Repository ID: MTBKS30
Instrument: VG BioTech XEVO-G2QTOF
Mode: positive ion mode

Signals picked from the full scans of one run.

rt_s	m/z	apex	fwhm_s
334	529.189	3.6e2	3
334	1086.508	3.5e2	1
334	1068.456	3.1e2	1
334	317.174	6.8e2	3
334	450.238	5.9e2	2
334	1204.489	5.7e2	1
334	151.075	5.3e2	2
334	1166.428	4.2e2	1
334	1184.452	6.2e2	2
334	548.202	5.7e2	4
334	469.257	4.6e2	3
334	586.233	4.0e2	1
334	1161.469	3.4e2	1
335	1123.508	7.7e2	2
335	1086.469	5.5e2	2
335	1201.960	4.3e2	1
335	1165.403	4.7e2	1
335	586.210	4.3e2	1
335	1165.449	6.8e2	2
335	281.153	3.9e2	2
335	1067.460	3.4e2	3
335	1167.439	2.9e2	3
335	1201.936	2.9e2	2
335	1123.526	5.0e2	1
335	1205.485	4.0e2	1
335	1086.488	6.3e2	1
335	107.086	5.1e2	2
335	317.169	5.2e2	1
335	628.283	5.1e2	1
336	1165.433	7.6e2	1
336	1183.444	7.4e2	1
336	126.100	5.1e2	3
336	1103.466	3.6e2	1
336	1104.480	5.7e2	1
336	586.226	5.6e2	2
336	639.187	6.3e2	2
336	487.267	4.0e2	1
336	529.194	3.9e2	1
336	567.228	3.5e2	1
336	468.244	4.9e2	1
336	449.243	7.0e2	1
336	1123.487	4.2e2	1
337	171.091	4.1e2	1
337	1122.530	3.7e2	1
337	1104.497	4.2e2	0
337	1122.489	3.2e2	1
337	566.224	4.0e2	1
337	1122.515	2.9e2	1
337	566.206	3.9e2	2
337	124.085	3.0e2	1
338	547.192	4.7e2	1
338	547.203	6.3e2	1
338	1202.446	6.6e2	1
338	467.251	6.9e2	1
338	186.959	2.9e2	1
339	424.293	3.9e2	1
339	205.070	3.4e2	2
339	153.127	2.9e2	1
339	423.288	7.5e2	2
339	405.280	5.9e2	3
339	721.325	6.4e2	1
339	722.338	6.1e2	1
339	441.299	3.8e2	2
339	188.201	3.5e2	2
339	130.968	3.5e2	1
339	467.241	3.4e2	1
339	406.281	3.4e2	1
339	594.305	6.6e2	1
339	139.111	3.3e2	5
340	483.309	4.8e2	2
340	576.306	4.0e2	2
340	576.294	3.2e2	1
340	169.978	4.5e2	2
341	483.315	3.3e2	0
341	594.317	6.0e2	2
341	722.333	3.5e2	1
341	128.951	2.9e2	2
341	583.215	5.0e2	1
341	546.306	3.2e2	1
341	110.019	4.7e2	4
342	467.240	3.1e2	2
342	1005.511	5.5e2	1
342	541.221	4.6e2	2
342	595.242	4.0e2	1
342	486.256	6.7e2	3
342	130.966	3.9e2	8
342	721.339	3.6e2	1
342	299.163	4.4e2	2
343	546.304	4.5e2	2
343	546.294	4.1e2	2
343	1087.505	3.6e2	2
343	602.314	5.9e2	2
343	423.282	3.8e2	3
345	381.137	3.4e2	3
345	451.247	6.6e2	4
345	549.209	4.0e2	2
345	139.112	3.0e2	3
345	568.229	5.8e2	3
345	531.208	4.0e2	1
345	283.171	3.3e2	1
345	433.231	3.5e2	2
345	470.263	7.0e2	2
346	470.258	6.5e2	1
346	568.220	3.5e2	1
346	485.251	2.9e2	2
346	112.017	6.7e2	4
347	128.951	3.2e2	3
348	469.270	2.8e2	2
348	169.977	4.6e2	2
349	110.020	4.1e2	3
349	130.965	3.2e2	2
349	451.241	3.1e2	1
349	186.956	4.1e2	1
350	319.196	4.0e2	1
350	623.184	4.0e2	1
350	153.127	3.5e2	1
350	735.307	4.0e2	1
350	1073.482	3.4e2	1
350	1153.469	3.0e2	1
350	1055.492	4.6e2	1
350	550.204	4.4e2	1
350	504.302	3.3e2	1
350	551.227	5.8e2	1
350	171.103	4.9e2	1
350	1133.470	5.7e2	1
350	631.292	3.3e2	2
350	567.173	3.3e2	1
350	937.496	3.1e2	1
350	624.193	3.1e2	3
351	363.123	3.7e2	2
351	1097.422	3.6e2	1
351	265.161	4.8e2	1
351	1018.459	4.3e2	1
351	319.189	3.9e2	1
351	605.184	3.4e2	1
351	383.143	3.4e2	1
351	1037.482	6.4e2	2
351	416.234	3.9e2	1
351	937.531	3.1e2	1
351	107.085	6.9e2	3
351	513.188	6.9e2	1
351	973.546	3.9e2	1
351	1153.427	3.8e2	1
351	109.064	3.3e2	3
351	1116.440	4.8e2	1
351	1017.487	3.2e2	1
351	938.500	3.1e2	0
351	1037.454	2.9e2	1
351	1018.470	6.9e2	2
351	513.196	6.9e2	2
351	1136.452	3.3e2	3
352	551.218	7.5e2	3
352	151.076	5.7e2	6
352	1092.491	3.5e2	1
352	95.085	5.1e2	3
352	1097.399	3.7e2	1
352	956.521	3.3e2	2
352	471.262	5.0e2	1
352	399.146	3.0e2	1
352	1115.439	6.2e2	3
352	736.313	5.5e2	2
352	1097.440	3.8e2	1
352	1413.105	3.4e2	2
352	631.300	3.2e2	1
352	571.229	3.1e2	1
352	1055.518	5.2e2	1
352	999.454	5.0e2	1
352	955.522	4.9e2	3
352	1169.940	3.6e2	1
352	612.279	6.1e2	1
352	736.299	5.0e2	1
352	937.511	4.3e2	2
352	603.263	3.9e2	2
352	449.237	3.3e2	1
352	919.493	3.2e2	2
352	383.137	3.0e2	1
352	1169.969	6.4e2	2
352	1097.418	4.1e2	2
352	453.254	3.9e2	3
352	973.509	4.3e2	1
352	1116.445	3.2e2	1
352	612.195	3.1e2	1
353	1017.461	7.4e2	2
353	416.230	5.3e2	3
353	623.204	4.6e2	1
353	624.199	3.2e2	1
353	991.526	2.9e2	1
353	1092.517	6.8e2	3
353	1170.972	4.3e2	2
353	919.506	4.9e2	1
353	1115.468	3.3e2	1
353	363.129	3.3e2	1
353	151.073	7.5e2	1
353	533.207	6.9e2	2
353	265.162	6.6e2	2
353	1056.497	3.5e2	2
353	1055.454	3.1e2	1
353	1154.449	3.0e2	1
353	513.189	7.2e2	1
353	1074.491	7.0e2	1
